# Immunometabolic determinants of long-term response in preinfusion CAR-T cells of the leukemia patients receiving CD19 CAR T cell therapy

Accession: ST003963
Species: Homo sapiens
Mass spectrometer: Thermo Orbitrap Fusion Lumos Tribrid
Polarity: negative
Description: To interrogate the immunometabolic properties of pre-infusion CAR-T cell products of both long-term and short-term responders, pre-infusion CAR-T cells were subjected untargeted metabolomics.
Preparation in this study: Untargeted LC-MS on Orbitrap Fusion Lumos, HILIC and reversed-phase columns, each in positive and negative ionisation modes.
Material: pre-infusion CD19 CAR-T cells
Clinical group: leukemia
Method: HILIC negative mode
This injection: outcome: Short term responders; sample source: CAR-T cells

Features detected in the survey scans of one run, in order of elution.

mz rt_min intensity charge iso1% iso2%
241.003 6.47 4.9e4 - - -
215.032 6.47 3.6e4 - - -
403.000 6.47 3.5e4 - - -
75.010 6.47 3.1e4 - - -
75.011 6.47 3.0e4 - - -
165.034 6.48 2.0e5 - - -
98.025 6.48 1.7e5 - - -
91.030 6.48 1.3e5 - - -
320.997 6.48 9.9e4 - - -
418.974 6.48 6.7e4 - - -
162.940 6.48 5.5e4 - - -
270.935 6.48 4.3e4 - - -
287.029 6.48 3.2e4 - - -
197.994 6.48 3.0e4 - - -
368.912 6.48 2.9e4 - - -
189.027 6.49 1.9e5 - - -
287.004 6.49 7.2e4 - - -
87.020 6.49 7.1e4 - - -
516.951 6.49 3.3e4 - - -
178.984 6.49 3.1e4 - - -
87.009 6.50 2.9e5 - - -
115.040 6.50 2.5e5 - - -
101.024 6.50 2.1e5 - - -
284.054 6.50 1.3e5 1 13 -
163.061 6.50 1.1e5 - - -
241.093 6.50 1.0e5 - - -
108.902 6.50 8.1e4 - - -
410.903 6.50 3.6e4 - - -
384.981 6.50 3.1e4 - - -
238.994 6.51 2.0e5 1 9 9
156.979 6.51 7.3e4 - - -
256.977 6.51 5.2e4 - - -
222.030 6.51 3.7e4 - - -
156.981 6.52 2.0e5 - - -
532.925 6.52 1.3e5 - - -
252.952 6.52 9.6e4 - - -
428.876 6.52 5.6e4 - - -
436.946 6.52 5.5e4 - - -
524.854 6.52 5.1e4 - - -
214.997 6.52 3.1e4 - - -
230.923 6.52 2.9e4 - - -
202.053 6.53 8.9e4 - - -
110.025 6.53 7.5e4 - - -
202.090 6.54 3.1e5 - - -
202.049 6.54 9.1e4 - - -
202.114 6.54 5.4e4 - - -
624.830 6.54 3.1e4 - - -
156.493 6.54 2.8e4 - - -
157.491 6.54 2.8e4 - - -
97.977 6.54 2.8e4 - - -
744.854 6.55 2.2e5 1 18 53
134.944 6.55 2.1e5 - - -
202.058 6.55 1.4e5 - - -
202.045 6.55 1.0e5 - - -
338.929 6.55 9.7e4 - - -
201.683 6.55 8.9e4 - - -
330.900 6.55 7.3e4 - - -
156.720 6.55 6.7e4 - - -
172.986 6.55 6.7e4 - - -
202.040 6.55 4.5e4 - - -
534.883 6.55 3.3e4 - - -
185.981 6.55 3.0e4 - - -
328.900 6.56 1.3e5 - - -
426.877 6.56 9.6e4 - - -
143.971 6.56 8.5e4 - - -
454.919 6.56 7.8e4 - - -
356.941 6.56 7.5e4 - - -
552.896 6.56 6.3e4 - - -
436.906 6.56 5.5e4 - - -
650.874 6.56 5.2e4 - - -
157.261 6.56 4.9e4 - - -
187.002 6.56 3.9e4 - - -
240.952 6.56 3.2e4 - - -
434.948 6.57 2.5e5 1 15 -
338.969 6.57 5.4e4 - - -
526.853 6.57 4.0e4 - - -
350.929 6.57 3.0e4 - - -
632.901 6.58 3.7e4 - - -
202.061 6.59 2.2e5 - - -
630.903 6.59 1.1e5 - - -
210.962 6.59 1.0e5 - - -
728.881 6.59 4.7e4 - - -
622.832 6.59 4.6e4 - - -
534.924 6.59 4.0e4 - - -
197.093 6.59 7.1e4 - - -
268.130 6.59 6.9e4 - - -
163.061 6.59 6.3e4 - - -
223.027 6.59 4.9e4 - - -
222.030 6.59 4.9e4 - - -
323.044 6.59 4.2e4 - - -
280.997 6.60 3.2e4 - - -
159.965 6.61 1.3e5 - - -
406.868 6.61 4.9e4 - - -
114.936 6.62 4.2e4 - - -
198.991 6.62 2.8e4 - - -
162.940 6.63 1.2e5 - - -
466.889 6.63 4.6e4 - - -
197.994 6.63 4.4e4 - - -
123.902 6.63 4.0e4 - - -
418.974 6.64 4.1e4 - - -
132.868 6.64 3.2e4 - - -
270.935 6.65 7.1e4 - - -
390.894 6.65 4.3e4 - - -
368.912 6.65 4.0e4 - - -
91.030 6.66 1.2e5 - - -
330.956 6.66 2.9e4 - - -
116.929 6.68 2.2e5 - - -
256.961 6.68 1.7e5 - - -
232.975 6.68 2.5e5 - - -
98.025 6.68 2.0e5 - - -
278.000 6.68 7.4e4 - - -
236.953 6.68 5.1e4 - - -
112.989 6.68 3.1e4 - - -
151.077 6.68 3.1e4 - - -
100.004 6.69 1.8e5 - - -
334.939 6.69 4.5e4 - - -
236.971 6.69 3.3e4 - - -
412.905 6.69 3.2e4 - - -
116.929 6.70 2.6e5 - - -
115.040 6.70 2.6e5 - - -
250.982 6.70 1.1e5 - - -
234.976 6.70 8.8e4 - - -
217.003 6.71 2.1e5 1 8 -
91.030 6.71 1.2e5 - - -
252.979 6.71 4.9e4 - - -
114.936 6.71 4.9e4 - - -
292.946 6.72 9.8e4 - - -
310.902 6.72 7.9e4 - - -
234.922 6.72 7.0e4 - - -
201.026 6.72 4.5e4 - - -
374.920 6.72 4.3e4 - - -
352.938 6.72 3.5e4 - - -
121.944 6.72 3.1e4 - - -
116.025 6.73 2.3e5 - - -
235.954 6.73 1.9e5 - - -
115.004 6.73 4.5e4 - - -
87.009 6.74 3.1e5 - - -
122.025 6.75 9.7e4 - - -
114.020 6.75 9.5e4 - - -
271.055 6.75 8.2e4 - - -
194.906 6.75 5.3e4 - - -
202.037 6.75 4.0e4 - - -
202.088 6.76 2.1e5 - - -
286.912 6.76 1.6e5 - - -
83.025 6.76 8.6e4 - - -
288.909 6.76 7.1e4 - - -
173.004 6.76 4.8e4 - - -
194.940 6.76 4.0e4 - - -
254.961 6.77 2.2e5 - - -
210.931 6.77 1.9e5 - - -
313.931 6.77 1.0e5 - - -
233.924 6.77 9.7e4 - - -
119.947 6.77 8.9e4 - - -
96.970 6.77 4.9e4 - - -
92.928 6.77 4.1e4 - - -
209.099 6.77 3.6e4 - - -
182.081 6.77 3.5e4 - - -
315.928 6.77 3.1e4 - - -
299.006 6.77 2.8e4 - - -
117.929 6.77 3.1e4 - - -
209.934 6.78 4.8e4 - - -
129.039 6.78 3.7e4 - - -
314.979 6.78 2.8e4 - - -
116.035 6.79 2.7e5 - - -
165.019 6.79 1.2e5 - - -
320.997 6.79 8.5e4 - - -
233.979 6.79 3.8e4 - - -
87.009 6.80 2.9e5 - - -
102.020 6.80 1.9e5 - - -
290.969 6.80 6.3e4 - - -
76.970 6.80 5.0e4 - - -
202.053 6.80 4.9e4 - - -
242.176 6.80 3.1e4 - - -
170.046 6.80 2.9e4 - - -
173.958 6.81 1.6e5 - - -
96.976 6.81 9.9e4 - - -
432.954 6.81 4.4e4 - - -
136.040 6.81 2.9e4 - - -
145.051 6.82 2.5e5 - - -
115.040 6.82 2.5e5 - - -
73.029 6.82 1.9e5 - - -
174.955 6.82 1.3e5 - - -
232.979 6.82 1.3e5 - - -
158.939 6.82 1.2e5 - - -
127.076 6.82 1.1e5 - - -
91.030 6.82 1.1e5 - - -
103.040 6.82 1.1e5 - - -
99.009 6.82 1.0e5 - - -
353.102 6.82 1.0e5 1 18 -
298.084 6.82 1.0e5 - - -
222.099 6.82 1.0e5 - - -
403.000 6.82 6.3e4 - - -
133.014 6.82 5.4e4 - - -
147.030 6.82 5.4e4 - - -
155.947 6.82 4.1e4 - - -
386.105 6.82 4.1e4 - - -
293.081 6.82 4.0e4 - - -
214.968 6.82 4.0e4 - - -
156.944 6.82 3.6e4 - - -
231.124 6.82 3.2e4 - - -
485.004 6.82 2.9e4 - - -
187.098 6.83 2.3e5 1 11 -
123.116 6.83 2.2e5 - - -
159.066 6.83 1.5e5 - - -
286.000 6.83 1.1e5 - - -
116.072 6.83 8.2e4 - - -
370.131 6.83 7.8e4 - - -
263.940 6.83 6.1e4 - - -
201.077 6.83 5.9e4 - - -
175.061 6.83 4.3e4 - - -
215.092 6.83 4.1e4 - - -
220.110 6.83 3.6e4 - - -
125.119 6.83 3.5e4 - - -
191.020 6.83 3.4e4 - - -
263.950 6.83 3.3e4 - - -
89.027 6.83 3.1e4 - - -
187.061 6.83 3.1e4 - - -
271.233 6.83 3.0e4 - - -
231.088 6.83 2.9e4 - - -
111.020 6.84 2.9e5 - - -
87.045 6.84 1.7e5 - - -
180.067 6.84 1.1e5 - - -
136.991 6.84 4.4e4 - - -
289.992 6.84 4.4e4 - - -
86.000 6.84 3.3e4 - - -
167.036 6.84 3.3e4 - - -
156.001 6.84 3.0e4 - - -
94.972 6.84 2.9e4 - - -
94.981 6.85 2.0e5 - - -
368.156 6.85 4.8e4 - - -
262.070 6.85 3.8e4 - - -
163.040 6.85 2.9e4 - - -
126.031 6.85 2.8e4 - - -
173.118 6.85 2.8e4 - - -
268.080 6.85 2.1e5 1 11 -
104.010 6.85 1.3e5 - - -
163.061 6.85 7.6e4 - - -
306.201 6.85 2.9e4 - - -
292.892 6.86 1.3e5 - - -
276.943 6.86 9.9e4 - - -
295.065 6.86 5.3e4 - - -
350.083 6.86 3.7e4 - - -
254.906 6.86 3.3e4 - - -
374.894 6.86 3.2e4 - - -
317.064 6.87 1.4e5 - - -
314.928 6.87 1.2e5 - - -
221.053 6.87 8.7e4 - - -
336.964 6.87 7.0e4 - - -
344.083 6.87 6.0e4 - - -
181.966 6.87 5.8e4 - - -
418.913 6.87 5.3e4 - - -
396.931 6.87 4.4e4 - - -
319.061 6.87 3.8e4 - - -
146.046 6.87 3.8e4 - - -
271.119 6.87 3.2e4 - - -
79.957 6.88 2.2e5 - - -
215.033 6.88 1.6e5 - - -
114.056 6.88 1.5e5 - - -
358.946 6.88 1.2e5 - - -
271.004 6.88 8.9e4 - - -
440.949 6.88 8.7e4 - - -
336.910 6.88 7.0e4 - - -
306.086 6.88 6.6e4 - - -
217.029 6.88 5.4e4 - - -
370.869 6.88 5.3e4 - - -
168.031 6.88 4.1e4 - - -
257.087 6.88 3.9e4 - - -
440.895 6.88 2.9e4 - - -
223.050 6.88 2.9e4 - - -
101.024 6.89 2.2e5 - - -
208.984 6.89 2.1e5 - - -
129.056 6.89 1.9e5 - - -
91.030 6.89 1.4e5 - - -
288.013 6.89 1.2e5 - - -
118.030 6.89 5.8e4 - - -
120.017 6.89 4.4e4 - - -
522.953 6.89 4.3e4 - - -
180.042 6.89 2.9e4 - - -
113.024 6.90 1.1e5 - - -
341.109 6.90 8.4e4 - - -
452.020 6.91 1.6e5 - - -
452.134 6.91 8.8e4 - - -
616.027 6.91 8.6e4 - - -
390.001 6.91 6.0e4 - - -
303.008 6.92 2.7e5 - - -
100.004 6.92 1.9e5 - - -
179.056 6.92 1.3e5 - - -
403.021 6.92 1.1e5 - - -
173.053 6.92 9.7e4 - - -
157.012 6.93 2.4e5 - - -
171.027 6.95 2.1e5 - - -
124.002 6.95 2.0e5 - - -
446.982 6.97 3.1e5 - - -
797.547 6.97 3.0e5 - - -
73.655 6.97 2.5e5 - - -
79.451 6.97 2.5e5 - - -
82.003 6.97 2.4e5 - - -
117.259 6.97 1.7e5 - - -
79.449 6.97 1.7e5 - - -
282.975 6.98 2.6e5 - - -
96.758 6.98 2.4e5 - - -
133.002 6.98 2.4e5 - - -
76.256 6.99 2.9e5 - - -
76.257 6.99 2.6e5 - - -
117.258 6.99 2.3e5 - - -
70.338 6.99 2.2e5 - - -
78.390 6.99 1.8e5 - - -
783.027 6.99 1.5e5 - - -
141.443 6.99 1.4e5 - - -
96.757 7.00 2.2e5 - - -
141.034 7.02 3.0e5 - - -
472.038 7.02 2.3e5 - - -
202.111 7.03 2.7e5 - - -
199.023 7.03 2.3e5 - - -
141.041 7.03 1.7e5 - - -
154.947 7.05 2.0e5 - - -
385.011 7.06 1.1e5 - - -
722.984 7.06 6.0e4 - - -
303.007 7.07 2.0e5 - - -
140.009 7.07 5.6e4 - - -
114.020 7.08 1.0e5 - - -
467.014 7.10 7.3e4 - - -
201.021 7.10 7.3e4 - - -
321.018 7.10 5.7e4 - - -
201.987 7.10 5.3e4 - - -
202.250 7.10 5.2e4 - - -
440.999 7.10 4.9e4 - - -
140.995 7.10 3.1e4 - - -
102.010 7.10 3.1e4 - - -
202.044 7.11 2.3e5 - - -
88.004 7.11 2.1e5 - - -
210.038 7.11 1.7e5 - - -
99.006 7.11 6.7e4 - - -
358.995 7.11 6.0e4 - - -
390.001 7.11 5.9e4 - - -
119.025 7.11 5.4e4 - - -
197.093 7.11 5.4e4 - - -
221.066 7.11 5.0e4 - - -
472.004 7.11 4.1e4 - - -
629.960 7.11 3.2e4 - - -
94.981 7.12 2.0e5 - - -
141.249 7.12 5.7e4 - - -
303.034 7.13 9.1e4 - - -
276.991 7.13 6.2e4 - - -
120.038 7.13 5.1e4 - - -
137.028 7.13 4.5e4 - - -
124.004 7.13 3.9e4 - - -
144.066 7.13 3.4e4 - - -
307.032 7.14 2.2e5 - - -
91.030 7.14 1.4e5 - - -
77.055 7.14 7.6e4 - - -
203.047 7.14 7.4e4 - - -
280.997 7.14 6.3e4 - - -
180.037 7.14 3.9e4 - - -
202.045 7.15 1.0e5 - - -
222.030 7.15 1.0e5 - - -
323.044 7.15 7.9e4 - - -
239.071 7.15 5.4e4 - - -
72.993 7.16 1.1e5 - - -
223.026 7.16 7.3e4 - - -
257.028 7.17 2.5e5 - - -
73.029 7.17 2.2e5 - - -
139.001 7.17 1.7e5 - - -
98.025 7.17 1.2e5 - - -
76.970 7.17 7.5e4 - - -
259.073 7.17 7.1e4 - - -
173.006 7.17 7.0e4 - - -
120.017 7.17 6.7e4 - - -
399.082 7.17 5.7e4 - - -
154.996 7.17 5.0e4 - - -
172.023 7.17 3.5e4 - - -
201.077 7.17 3.1e4 - - -
111.045 7.17 3.0e4 - - -
565.104 7.18 3.0e5 1 17 -
141.010 7.18 2.6e5 - - -
101.024 7.18 1.5e5 - - -
91.030 7.18 1.3e5 - - -
165.075 7.18 1.0e5 - - -
729.112 7.19 1.1e5 - - -
373.066 7.19 7.0e4 - - -
89.814 7.19 5.4e4 - - -
305.079 7.19 4.5e4 - - -
647.108 7.20 2.0e5 1 19 -
72.993 7.20 1.3e5 - - -
255.056 7.21 2.7e5 - - -
337.059 7.21 1.4e5 - - -
419.062 7.21 8.9e4 - - -
501.066 7.21 6.8e4 - - -
583.068 7.21 3.0e4 - - -
115.040 7.22 2.0e5 - - -
79.957 7.22 1.1e5 - - -
158.939 7.22 7.0e4 - - -
106.078 7.22 6.2e4 - - -
266.082 7.22 5.9e4 - - -
88.067 7.22 5.0e4 - - -
202.133 7.22 3.6e4 - - -
433.134 7.22 3.2e4 - - -
145.051 7.23 8.5e4 - - -
150.067 7.23 3.9e4 - - -
129.056 7.24 1.7e5 - - -
